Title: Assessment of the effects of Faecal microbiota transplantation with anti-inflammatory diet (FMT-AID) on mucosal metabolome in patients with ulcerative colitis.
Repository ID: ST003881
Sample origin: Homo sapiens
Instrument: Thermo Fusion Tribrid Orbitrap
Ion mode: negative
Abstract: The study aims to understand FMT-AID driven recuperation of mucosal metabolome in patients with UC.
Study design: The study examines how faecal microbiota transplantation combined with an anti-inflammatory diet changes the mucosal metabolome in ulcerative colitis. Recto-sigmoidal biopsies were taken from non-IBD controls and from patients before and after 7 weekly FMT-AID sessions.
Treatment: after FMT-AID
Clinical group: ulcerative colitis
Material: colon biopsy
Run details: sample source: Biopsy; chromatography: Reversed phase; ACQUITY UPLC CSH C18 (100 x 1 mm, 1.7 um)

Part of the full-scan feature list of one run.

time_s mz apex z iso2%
409 429.236 9.7e3 - -
409 116.931 9.2e3 - -
409 195.066 7.4e3 - -
409 167.035 5.7e3 - -
411 413.204 3.6e4 - -
411 219.952 1.6e4 - -
411 715.364 1.4e4 - -
411 168.030 8.4e3 - -
411 156.030 7.8e3 - -
411 605.222 6.7e3 - -
411 324.004 6.5e3 - -
411 218.963 6.0e3 - -
411 652.081 5.1e3 - -
413 505.194 3.1e4 1 -
413 463.184 2.6e4 - -
413 490.195 2.2e4 - -
413 333.113 2.1e4 - -
413 215.093 1.5e4 - -
413 506.262 1.4e4 - -
413 445.231 1.3e4 - -
413 139.040 7.9e3 - -
415 543.279 1.6e4 - -
415 630.311 1.5e4 - -
415 803.396 1.0e4 - -
415 324.157 9.3e3 - -
415 143.935 6.8e3 - -
415 137.036 6.6e3 - -
416 344.183 4.9e4 1 -
416 502.252 1.8e4 - -
416 443.251 1.3e4 - -
416 299.919 7.9e3 - -
418 259.130 2.0e4 - -
418 154.014 1.8e4 - -
418 486.257 1.7e4 - -
418 140.035 1.5e4 - -
418 447.189 1.3e4 - -
418 498.221 1.0e4 - -
418 701.364 9.4e3 - -
418 506.226 9.0e3 - -
418 497.273 8.3e3 - -
418 172.958 7.9e3 - -
418 118.051 7.6e3 - -
418 232.932 7.3e3 - -
418 150.983 6.6e3 - -
418 167.071 5.4e3 - -
420 433.173 4.1e4 - -
420 727.270 3.5e4 1 -
420 446.208 1.7e4 - -
420 369.178 1.5e4 - -
420 465.583 1.3e4 - -
420 271.929 1.1e4 - -
420 305.018 1.0e4 - -
420 187.942 7.5e3 - -
420 300.136 6.3e3 - -
420 180.912 6.1e3 - -
420 213.077 5.9e3 - -
420 111.045 5.6e3 - -
422 316.188 4.5e4 - -
422 449.204 2.9e4 1 -
422 394.162 2.4e4 - -
422 576.235 2.2e4 - -
422 356.147 1.9e4 - -
422 328.152 1.9e4 - -
422 661.871 1.6e4 - -
422 500.273 1.5e4 - -
422 414.236 1.3e4 - -
422 516.268 1.0e4 - -
422 153.056 6.0e3 - -
424 358.199 5.2e4 - -
424 487.241 1.6e4 - -
424 377.183 1.5e4 - -
424 325.537 1.4e4 - -
424 630.263 1.2e4 - -
424 383.193 9.3e3 - -
424 174.961 7.9e3 - -
424 112.004 6.7e3 - -
424 85.029 6.7e3 - -
424 421.884 6.2e3 - -
424 450.582 5.7e3 - -
425 190.051 4.6e4 - -
425 454.166 4.0e4 - -
425 177.957 1.8e4 - -
425 403.202 1.7e4 - -
425 400.221 1.7e4 - -
425 116.931 1.7e4 - -
425 406.136 1.5e4 - -
425 330.204 1.5e4 - -
425 363.120 1.4e4 - -
425 518.190 1.4e4 - -
425 222.950 1.1e4 - -
425 241.065 1.1e4 - -
425 349.907 9.5e3 - -
425 496.326 8.3e3 - -
425 544.263 8.1e3 - -
425 496.241 7.8e3 - -
425 326.172 7.8e3 - -
425 139.004 7.3e3 - -
425 156.895 5.4e3 - -
427 230.956 6.4e4 - -
427 343.072 6.4e4 - -
427 91.013 4.2e4 - -
427 233.007 2.0e4 - -
427 196.985 1.9e4 - -
427 333.043 1.8e4 - -
427 309.107 1.7e4 - -
427 193.014 1.4e4 - -
427 544.278 7.5e3 - -
429 606.254 4.5e4 1 -
429 435.189 3.6e4 - -
429 401.241 3.5e4 - -
429 151.040 3.0e4 - -
429 178.949 2.6e4 - -
429 89.034 1.2e4 - -
429 200.986 7.4e3 - -
431 421.137 8.8e4 - -
431 158.082 7.9e4 - -
431 378.167 4.2e4 - -
431 375.131 3.3e4 - -
431 742.327 2.4e4 - -
431 411.108 2.0e4 - -
431 731.833 2.0e4 2 -
431 389.187 1.7e4 - -
431 441.199 1.5e4 - -
431 428.252 9.4e3 - -
431 491.179 7.8e3 - -
431 116.931 7.8e3 - -
431 156.030 7.2e3 - -
431 248.078 7.0e3 - -
431 197.902 5.7e3 - -
431 576.864 5.4e3 - -
432 370.162 4.1e4 - -
432 285.171 2.5e4 - -
432 659.254 2.4e4 - -
432 464.215 1.2e4 - -
432 813.364 1.1e4 - -
432 458.579 9.7e3 - -
432 509.226 9.6e3 - -
432 784.151 9.0e3 - -
432 73.029 8.4e3 - -
432 245.151 6.9e3 - -
432 91.099 5.9e3 - -
432 181.992 5.5e3 - -
432 127.004 5.5e3 - -
434 373.209 7.3e4 1 -
434 560.258 4.7e4 - -
434 401.204 3.2e4 - -
434 199.059 2.8e4 - -
434 243.135 1.4e4 - -
434 530.247 1.3e4 - -
434 372.214 1.2e4 - -
434 299.924 1.1e4 - -
434 448.954 9.0e3 - -
434 587.305 8.7e3 - -
434 535.241 7.5e3 - -
436 679.259 2.4e4 - -
436 145.050 2.0e4 - -
436 257.103 1.5e4 - -
436 657.311 1.4e4 - -
436 289.934 8.6e3 - -
438 465.199 8.6e4 1 -
438 504.229 3.6e4 - -
438 674.296 2.8e4 - -
438 486.257 2.3e4 - -
438 605.225 1.7e4 - -
438 293.114 1.1e4 - -
438 202.961 8.7e3 - -
438 330.921 8.7e3 - -
438 340.224 7.8e3 - -
438 502.252 7.0e3 - -
438 258.020 6.6e3 - -
438 139.004 6.4e3 - -
438 142.925 5.9e3 - -
440 144.045 5.0e4 - -
440 91.013 4.6e4 - -
440 708.285 4.4e4 - -
440 598.321 2.3e4 - -
440 547.725 2.0e4 - -
440 624.232 1.5e4 - -
440 427.256 9.6e3 - -
440 275.919 6.2e3 - -
441 415.220 4.4e4 1 -
441 541.228 4.2e4 - -
441 542.736 3.9e4 - -
441 444.247 3.2e4 - -
441 749.888 3.0e4 2 -
441 732.322 2.5e4 - -
441 225.113 2.5e4 - -
441 530.284 2.0e4 - -
441 328.224 1.5e4 - -
441 227.129 7.8e3 - -
443 907.956 2.4e4 - -
443 824.312 1.7e4 - -
443 186.077 1.6e4 - -
443 615.300 1.5e4 - -
443 459.210 1.5e4 - -
443 528.268 1.4e4 - -
443 629.316 1.3e4 - -
443 364.152 1.2e4 - -
443 222.950 1.0e4 - -
443 485.273 9.8e3 - -
